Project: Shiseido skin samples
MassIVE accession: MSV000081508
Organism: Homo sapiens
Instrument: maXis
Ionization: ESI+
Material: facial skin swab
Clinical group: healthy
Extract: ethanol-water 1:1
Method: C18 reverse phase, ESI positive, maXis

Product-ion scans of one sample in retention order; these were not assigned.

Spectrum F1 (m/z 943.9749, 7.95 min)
         m/z       Height
=========================
     177.113          100
     334.088           68
     930.945           63
     940.317           58
     298.232           57
     274.211           56
     309.274           55
     140.065           52
     603.696           51
     941.169           48
     251.033           47
     723.534           47
     903.595           44
     866.036           43
     614.585           42
     115.078           41
     133.085           41
     772.479           41
     566.831           40
     581.084           39
     722.925           38
     545.294           38
     513.661           36
     897.527           36
     625.339           34
     652.592           34
     845.331           33
     942.053           33
     339.072           32
     549.329           32
     311.289           31
     758.556           31
     493.149           31
     416.261           30
     559.432           29
     830.610           29

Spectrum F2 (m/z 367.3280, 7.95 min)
         m/z       Height
=========================
      95.084          100
     365.238           62
     157.103           58
     145.096           53
     159.121           48
     273.259           40
     325.280           38
     105.077           37
     219.172           35
     227.173           35
     351.833           32
     245.224           31
     358.860           27
     201.162           25
     252.880           24
     339.304           23
     271.243           22
     123.112            7

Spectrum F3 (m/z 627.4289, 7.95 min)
         m/z       Height
=========================
     283.260          100
      87.044           73
     197.130           73
     331.169           66
     284.273           51
     625.473           46
     337.229           44
     159.097           43
     602.762           42
     577.478           41
     321.239           38
     624.386           37
     333.200           37
     621.431           36
     287.162           35
     189.124           34
     227.192           33
     607.460           33
      89.070           33
     243.118           32
     624.468           32
     569.390           32
     176.983           31
     344.833           31
     607.436           30
     379.160           28
     124.114           28
     499.354           28
     515.800           28
     625.386           28
     548.465           26
     591.370           26
     314.314           25
     612.452           25

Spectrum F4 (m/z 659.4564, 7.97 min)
         m/z       Height
=========================
     657.461          100
     177.113           55
     656.411           54
     508.830           48
     218.122           45
     459.311           45
     574.318           42
     476.324           41
     309.192           40
     151.110           39
     574.003           39
     109.097           38
     303.237           36
     489.392           36
     135.076           34
     621.393           34
     349.189           34
     502.329           32
     640.458           32
     191.102           31
     490.355           26
     524.831           26
     656.535           25
     657.370           24
     338.306           23
     509.267           22
     353.830           22
     239.236           18
     631.390           14

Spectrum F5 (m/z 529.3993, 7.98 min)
         m/z       Height
=========================
     527.391          100
     529.405           62
     527.349           29
     526.381           27
     521.916           25
     326.192           18
     351.705           15
     157.119           15
     355.276           15
     519.719           14
     361.168           14
     203.003           13
     310.276           12
     359.017           11
     427.128           11
     249.145           10
     261.129           10
     321.963           10
     339.318           10
     368.326            9
     264.821            9
     227.087            8
     494.997            8
     512.394            7
     188.024            5
     348.119            5

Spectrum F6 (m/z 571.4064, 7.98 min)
         m/z       Height
=========================
     159.028          100
     569.383           98
     112.058           96
     569.422           75
     568.370           71
     386.719           69
     274.882           67
      95.019           66
     547.329           66
     283.261           65
     248.960           62
     338.189           61
     529.740           57
     568.467           57
     423.334           53
     569.334           53
     299.920           51
     401.227           51
     464.788           51
     509.371           51
     311.220           50
     125.132           49
     304.844           49
     383.354           47
     565.967           43
     174.106           43
     514.396           43
     243.175           42
     247.129           41
     491.720           40
     297.786           37
     371.286           37
     407.318           31

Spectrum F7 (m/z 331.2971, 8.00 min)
         m/z       Height
=========================
     331.300          100
     147.083           15
     313.300           14
     166.106           13
     236.824           11
      95.014           11
     314.289           10
     308.864           10
     304.048           10
     265.891            8
     131.089            7

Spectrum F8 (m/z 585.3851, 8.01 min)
         m/z       Height
=========================
     583.414          100
     542.624           16
     251.062           15
     583.030           15
     240.919           15
     248.961           14
     417.108           12
     537.147           12
     310.923           11
     550.404           11
     345.188           11
     334.231           10
     333.184           10
     263.233           10
     389.337            9
     582.542            9
     358.938            9
     121.036            9
     479.268            9
     217.100            9
     331.160            9
     446.936            9
     283.264            8
     455.339            8
     295.309            8
     343.777            8
     582.450            8
     583.506            8
     582.714            8
     279.145            7
     309.191            7
     452.350            7
     251.185            7
     554.472            7
     470.718            7
     525.292            7

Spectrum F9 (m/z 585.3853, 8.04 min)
         m/z       Height
=========================
     585.393          100
     583.406           96
     287.172           39
     105.069           38
     241.227           37
     278.165           35
     266.260           35
     528.388           33
     255.172           31
     507.275           31
     436.295           31
     365.746           30
     232.128           28
     538.821           27
     319.129           25
     403.055           24
     184.886           21
     544.993           20
     480.413           18
     394.349           18
     484.717           18
     583.469           15
     248.146           11
     582.314            9

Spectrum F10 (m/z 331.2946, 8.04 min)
         m/z       Height
=========================
     271.190          100
     265.235           96
     195.141           93
     295.893           89
     200.850           81
     261.124           78
     313.285           67
     329.112           67
     313.306           62
     314.296           56
     329.217           42
     125.064           36
     147.076           18

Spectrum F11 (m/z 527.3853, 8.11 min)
         m/z       Height
=========================
     527.391          100
     466.306           12
     271.863           11
     303.227           11
     525.378           11
     520.003            9
     335.217            8
     172.012            8
     274.163            8
     525.288            8
     184.882            8
     524.347            7
     220.014            7
     396.306            6
     420.803            6
     250.798            6
     215.124            5
     524.862            5
     344.804            5
     385.269            5
     395.311            5
     201.056            5
     354.959            5
     524.453            3
      79.934            2
     206.063            2
     384.735            1

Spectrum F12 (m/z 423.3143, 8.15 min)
         m/z       Height
=========================
     423.320          100
     396.234            5
     234.144            3
     229.192            3
     177.012            3
     189.005            2
     378.226            2
     413.228            2
     153.047            2
     377.250            2
     389.159            2
     321.222            2
     185.010            2
     191.176            2
     253.073            2
     395.213            2
     415.233            2
     397.197            2
     377.223            1
     361.829            1
     303.829            1
     353.803            1

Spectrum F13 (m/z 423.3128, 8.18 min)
         m/z       Height
=========================
     421.330          100
     395.229           49
     299.138           33
     153.053           32
     359.203           30
     414.247           30
     179.029           28
     281.094           28
     255.080           26
     206.873           25
     308.897           25
     420.221           23
     414.268           23
     377.208           21
     379.205           20
     403.362           18
     349.022           15
     300.161           13

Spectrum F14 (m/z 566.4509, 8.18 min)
         m/z       Height
=========================
     311.294          100
     550.442           26
     563.455           18
     189.128           16
     311.353           15
     309.272           14
     312.298           13
     549.521           13
     260.166           13
     563.415           13
     313.302           12
     549.440           12
     507.377           11
     123.114           11
     419.220           11
     310.286           10
     349.305           10
     283.047           10
     564.832           10
     331.167           10
     421.250           10
     134.091            9
     267.230            9
     227.081            9
     339.323            9
     445.213            8
     563.538            8
     533.397            8
     250.924            8
     528.307            8
     281.296            7
     340.328            7
     493.238            7
     487.367            6
     458.855            5

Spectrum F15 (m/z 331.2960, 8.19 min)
         m/z       Height
=========================
     331.301          100
     329.244           28
     257.078           26
     147.082           24
     230.193           23
     145.099           19
     313.874           17
     218.167           16
     162.903           15
     329.192           12
     313.287           11

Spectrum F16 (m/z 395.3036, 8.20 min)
         m/z       Height
=========================
     393.211          100
     254.229           66
     351.843           60
     139.076           51
     156.086           44
     272.281           44
     392.204           44
     359.801           36
     240.916           32
     334.790           24
     377.190           22
     257.961           17
     315.253           17
     393.107           16
     393.666           15

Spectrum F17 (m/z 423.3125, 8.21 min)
         m/z       Height
=========================
     421.331          100
     240.915           67
     161.131           52
     379.216           47
     256.997           40
     395.219           39
     354.806           37
     348.888           34
     396.227           30
     353.789           27
     151.092           24
     397.213           20

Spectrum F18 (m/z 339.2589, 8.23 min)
         m/z       Height
=========================
     201.860          100
     333.873           95
     276.157           91
     300.851           84

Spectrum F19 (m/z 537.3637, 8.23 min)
         m/z       Height
=========================
     282.272          100
     443.875           77
     107.084           76
     177.105           69
     226.971           61
     251.040           60
     133.085           58
     381.163           51
     351.153           49
     252.007           46
     508.459           44
     273.051           42
     517.450           40
     351.328           39
     455.384           38
     344.847           37
     181.031           36
     277.219           35
     535.326           34
     530.407           34
     265.211           29
     230.068           25
     490.681           18

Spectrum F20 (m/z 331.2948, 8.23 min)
         m/z       Height
=========================
     117.069          100
     312.283           70
     218.863           62
     262.158           55
     313.298           55
     329.190           52
     314.288           50
     302.823           47
      97.048           46
     149.057           46
     275.242           45
     227.096           43
     285.833           41
     250.110           37
     313.857           34
     320.701           10

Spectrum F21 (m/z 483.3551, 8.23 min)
         m/z       Height
=========================
     481.264          100
     313.269           75
     441.325           72
     481.360           69
     372.239           68
      87.057           65
     175.133           63
     468.375           63
     480.805           61
     322.861           55
     466.337           54
     197.157           52
     409.297           49
     338.867           45
     459.981           44
     237.088           39
     393.127           38
     454.325           36
     179.172           14

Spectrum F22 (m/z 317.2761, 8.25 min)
         m/z       Height
=========================
     299.271          100
     203.178           38
     217.191           38
     257.233           36
     191.124           35
     162.966           34
     229.194           34
     288.290           31
     163.141           31
     150.062           28
     190.164           26
     300.274           24
     188.144           19
     189.155           19
     299.007           18
     275.171            5

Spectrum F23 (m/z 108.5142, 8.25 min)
         m/z       Height
=========================
     108.517          100
     108.085           74
     108.405           24

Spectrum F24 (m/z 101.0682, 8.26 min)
         m/z       Height
=========================
     101.070          100
      88.050           13
      90.522           12

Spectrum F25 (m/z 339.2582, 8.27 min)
         m/z       Height
=========================
     337.101          100
     237.100           59
     291.946           36
     270.986           33
     337.221           31
     203.140           26
     337.357           19

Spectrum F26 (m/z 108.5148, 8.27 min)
         m/z       Height
=========================
     108.080          100

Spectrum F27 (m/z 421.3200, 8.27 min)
         m/z       Height
=========================
     374.838          100
     197.128           74
     195.117           61
     419.175           43
     400.804           40
     351.251           36
     399.267           34
     277.100           24

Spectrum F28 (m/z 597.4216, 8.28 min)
         m/z       Height
=========================
     133.083          100
      89.059           72
     269.244           41
     202.117           40
     153.079           38
     299.250           38
     466.312           37
     555.909           35
     595.408           33
     594.633           31
     549.358           29
     579.444           27
     401.263           27
     384.760           26
     263.146           25
     227.212           25
     377.214           23
     477.329           23
     184.891           22
     595.476           22
     553.683           21
     356.203           21
     255.234           20
     525.303           20
     221.141           19
     399.013           17
     595.640           17
     286.277           16
     515.658           14

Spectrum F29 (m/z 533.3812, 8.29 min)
         m/z       Height
=========================
     204.956          100
     526.299           94
     413.277           85
     155.102           72
     515.173           71
     531.370           70
     305.156           66
     531.841           63
     367.802           61
     531.875           59
     403.309           58
     530.364           58
     531.434           57
     517.858           55
     233.068           54
     491.003           49
     187.184           48
     420.946           48
     262.917           46
     130.044           45
     208.908           45
     205.140           41
     352.311           41
     136.113           39
     247.201           37
     469.651           37
     226.948           36
     376.770           34
     434.098           28
     309.267           25
     233.183           12

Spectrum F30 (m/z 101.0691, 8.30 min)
         m/z       Height
=========================
     101.072          100
     101.090           31
     101.192            8

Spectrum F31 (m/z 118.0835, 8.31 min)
         m/z       Height
=========================
     118.083          100
     118.108           27

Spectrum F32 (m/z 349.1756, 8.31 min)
         m/z       Height
=========================
     217.083          100
     347.126           88
     312.793           58
     345.677           34

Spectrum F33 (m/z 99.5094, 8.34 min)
         m/z       Height
=========================
      98.950          100

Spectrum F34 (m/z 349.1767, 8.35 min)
         m/z       Height
=========================
     237.014          100

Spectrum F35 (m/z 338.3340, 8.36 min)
         m/z       Height
=========================
     321.316          100
     303.296           87
     111.114           49
     121.100           43
     163.083           40
     322.319           39
     198.177           35
     128.107           31
     314.029           30
     256.262           27
     227.222           26
     282.281           25
     100.076           24
      95.084           24
     212.238           23
     247.247           22
     126.092           22
     205.201           20
     156.138           20
     222.974           20
     220.875           19
     135.113           18
     181.196           18
     163.147           17
     321.366           17
     114.086           16
     240.222           16
     184.173           16
     191.173           15
     320.796           14
     304.312            8
     111.079            8
     321.735            5

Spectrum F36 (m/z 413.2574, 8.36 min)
         m/z       Height
=========================
     301.142          100
     278.312           92
     175.036           60
     221.919           55
     411.087           45
     371.173           25
     304.267           22

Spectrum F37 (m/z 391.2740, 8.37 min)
         m/z       Height
=========================
     149.021          100
     389.252           57
     167.034           32
     178.986           23
     208.134           20
     343.755           18
     262.865           17
     188.924           16

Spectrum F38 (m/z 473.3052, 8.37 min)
         m/z       Height
=========================
     361.186          100
     249.064           83
     418.271           53
     417.266           50
     305.134           45
     471.316           42
     322.815           42
     249.093           38
     392.096           34
     362.198           33
     278.213           28
     267.177           19
     361.153           19
     403.227           19
     424.777           17
     250.161           12
     384.770            9
     250.098            8
     204.162            5

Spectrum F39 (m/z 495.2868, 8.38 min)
         m/z       Height
=========================
     493.367          100
     356.270           57
     265.020           53
     199.023           47
     492.954           36
     362.821           36
     493.246           33
     360.323           27
     207.103           25
     489.740           25
     433.724           24
     283.258           23
     399.831           23
     266.263           22
     415.338           19

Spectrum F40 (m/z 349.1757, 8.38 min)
         m/z       Height
=========================
     162.907          100
     184.888           96
     201.860           63
     329.181           51
